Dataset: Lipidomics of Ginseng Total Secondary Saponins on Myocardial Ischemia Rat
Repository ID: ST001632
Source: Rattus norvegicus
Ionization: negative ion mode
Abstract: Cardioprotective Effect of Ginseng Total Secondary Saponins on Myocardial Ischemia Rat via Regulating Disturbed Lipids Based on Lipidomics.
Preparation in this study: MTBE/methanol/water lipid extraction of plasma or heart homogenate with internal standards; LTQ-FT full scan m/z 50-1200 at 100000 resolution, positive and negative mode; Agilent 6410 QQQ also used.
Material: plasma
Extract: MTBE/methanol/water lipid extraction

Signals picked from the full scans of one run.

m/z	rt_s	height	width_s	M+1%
738.508	742	2.2e4	7	-
828.577	743	4.1e5	9	46
746.514	745	2.4e4	6	-
764.524	745	1.9e4	7	-
760.536	745	1.7e4	15	-
810.566	746	1.1e5	5	41
786.530	746	9.9e4	6	45
714.509	746	5.1e4	6	39
828.501	746	3.3e4	11	55
790.561	746	2.0e4	4	-
773.534	746	1.6e4	9	-
840.577	747	9.2e4	5	52
851.628	747	2.5e4	5	57
836.583	747	1.8e4	11	-
772.529	747	1.5e4	7	-
812.582	748	1.8e5	6	45
878.591	749	2.7e6	6	50
439.296	749	8.5e4	6	60
946.580	749	6.6e4	6	56
895.583	749	2.7e4	6	62
439.302	749	2.3e4	5	38
816.576	750	1.8e5	6	51
868.563	750	3.0e4	6	53
904.608	750	1.9e4	5	62
803.197	751	1.9e5	5	50
838.597	751	1.4e5	6	48
788.582	751	4.6e4	5	45
887.567	751	3.5e4	11	52
786.566	751	2.2e4	6	49
752.524	752	1.1e5	5	43
702.509	752	6.0e4	5	43
913.583	752	3.6e4	6	67
778.560	753	9.3e5	4	38
775.597	753	5.6e5	4	42
722.514	753	5.6e4	5	46
846.548	753	3.0e4	4	-
761.534	753	2.6e4	7	46
843.583	753	1.9e4	3	35
842.590	753	1.5e4	12	-
790.540	753	5.2e4	4	50
814.599	753	1.8e4	5	-
804.576	754	1.2e6	6	46
880.609	754	2.2e5	6	59
872.565	754	4.3e4	6	49
402.288	754	3.8e4	6	40
801.614	754	2.1e4	6	55
854.591	756	7.1e6	6	52
427.296	756	2.0e5	6	55
922.581	756	9.4e4	6	47
844.564	756	6.2e4	6	51
427.302	756	6.0e4	5	53
871.583	756	3.7e4	6	54
827.630	756	2.3e4	7	56
805.559	756	1.9e4	7	-
804.534	756	1.5e4	8	62
892.608	757	1.9e4	8	35
582.511	758	2.4e4	5	-
690.509	759	2.8e5	6	39
415.296	759	1.5e5	6	61
898.580	759	8.0e4	5	48
820.563	759	4.0e4	5	49
853.645	759	3.5e4	6	-
832.577	759	2.3e4	5	-
830.591	760	5.0e6	6	44
415.301	760	4.3e4	6	40
847.582	760	2.5e4	5	46
840.613	762	2.6e4	4	-
766.540	764	9.2e4	6	42
775.550	764	2.3e4	6	-
786.566	765	7.0e4	8	40
868.609	765	1.8e4	10	64
774.545	765	1.5e4	9	-
716.523	767	1.0e7	9	43
742.540	768	1.6e5	7	43
840.613	768	3.5e4	8	48
790.598	769	6.9e4	7	41
764.582	769	2.1e4	8	-
818.592	769	1.7e4	9	51
856.609	770	9.7e4	12	52
844.608	770	8.4e4	7	51
882.624	770	8.1e4	11	55
800.485	771	1.9e4	7	31
784.512	771	1.8e5	8	38
750.545	771	1.5e5	6	44
779.520	771	5.5e4	8	35
776.561	771	2.6e4	7	33
816.613	771	1.6e4	5	51
806.592	772	9.1e5	5	44
802.561	772	3.1e4	25	-
403.296	772	2.9e4	4	-
874.580	773	2.6e4	5	53
752.562	774	2.9e4	7	46
908.640	774	1.5e4	7	58
832.607	775	1.4e6	6	47
877.216	775	5.5e5	5	64
803.629	775	1.3e5	7	47
900.596	775	7.1e4	7	42
978.683	775	6.8e4	6	62
416.304	775	5.3e4	6	45
822.579	775	2.7e4	8	80
849.598	775	2.0e4	9	53
726.545	776	3.3e4	7	37
855.659	777	2.1e6	6	49
829.644	777	3.6e5	8	48
858.623	777	2.1e5	8	52
923.648	777	9.1e4	8	51
427.830	777	6.4e4	7	55
845.631	777	4.1e4	7	81
427.836	777	1.8e4	6	31
872.651	778	3.7e4	8	48
897.632	778	3.0e4	8	56
866.629	778	2.0e4	11	49
884.640	779	3.6e4	8	54
610.542	779	1.8e4	4	-
744.556	781	7.3e4	5	45
747.519	782	1.2e5	26	43
740.494	782	3.6e4	16	32
910.655	782	2.9e4	5	45
820.607	782	2.5e4	5	62
760.514	783	7.1e4	25	45
853.577	783	1.9e4	14	-
778.576	784	9.7e4	5	42
826.559	784	4.6e4	16	38
875.687	784	3.6e4	6	58
846.622	784	3.5e4	6	61
804.592	784	2.4e4	9	46
817.644	785	8.5e4	5	50
792.613	785	2.1e4	5	45
894.660	785	1.6e4	5	50
868.645	786	4.7e4	6	49
869.676	786	3.4e4	6	51
860.652	787	2.6e4	6	44
421.830	787	1.9e4	7	51
872.638	787	1.6e4	8	45
920.676	787	1.5e4	6	62
843.659	788	5.5e5	7	49
911.648	788	6.5e4	6	54
833.632	788	3.1e4	5	43
872.684	789	2.8e4	4	42
834.623	791	2.2e5	5	50
902.611	791	2.8e4	5	49
860.639	792	8.9e4	5	46
780.592	793	3.9e4	6	53
910.655	793	2.1e4	4	41
936.671	793	1.8e4	5	65
728.561	793	1.5e4	5	39
857.675	795	4.6e6	7	50
428.838	795	1.4e5	7	60
847.647	795	1.1e5	9	69
874.666	795	9.0e4	10	57
428.843	795	4.2e4	7	46
831.640	795	2.8e4	9	-
896.688	795	2.3e4	10	60
925.664	796	2.5e5	10	51
912.671	796	3.0e4	4	-
832.644	796	2.4e4	5	-
941.637	796	2.2e4	10	51
831.661	796	5.9e5	6	49
899.648	796	8.7e4	8	48
886.655	796	3.3e4	6	60
857.611	796	1.8e4	8	67
415.830	796	1.6e4	6	43
883.692	797	3.6e4	8	51
993.652	797	2.3e4	12	-
821.632	797	2.0e4	8	35
756.593	797	1.5e4	5	-
951.235	798	6.5e5	5	82
475.618	798	1.8e4	5	73
934.691	799	3.7e5	6	57
1002.680	799	2.3e4	6	57
915.636	799	1.9e4	13	72
968.226	799	1.5e4	5	62
854.673	800	5.2e4	7	59
828.659	800	4.3e4	5	49
690.605	800	4.1e4	6	42
859.696	802	4.5e4	6	62
806.608	802	2.0e4	6	47
901.654	802	1.9e4	5	41
713.474	803	6.7e4	65	38
740.494	803	3.4e4	18	-
877.702	804	1.6e4	6	60
896.674	804	1.5e4	5	62
871.691	805	2.4e5	7	51
939.678	805	2.4e4	7	54
808.624	805	1.9e4	6	63
845.675	806	2.1e6	6	48
913.663	806	2.2e5	7	50
862.666	806	8.1e4	7	46
422.838	806	6.4e4	7	58
903.635	806	3.0e4	8	50
884.686	806	2.4e4	7	58
981.652	806	2.4e4	8	48
900.670	806	2.1e4	6	49
929.637	806	2.0e4	7	52
422.843	806	1.8e4	6	46
890.694	806	1.7e4	5	57
930.655	806	1.6e4	8	55
835.647	807	6.9e4	7	48
874.700	808	4.8e4	5	49
842.673	811	6.7e4	5	51
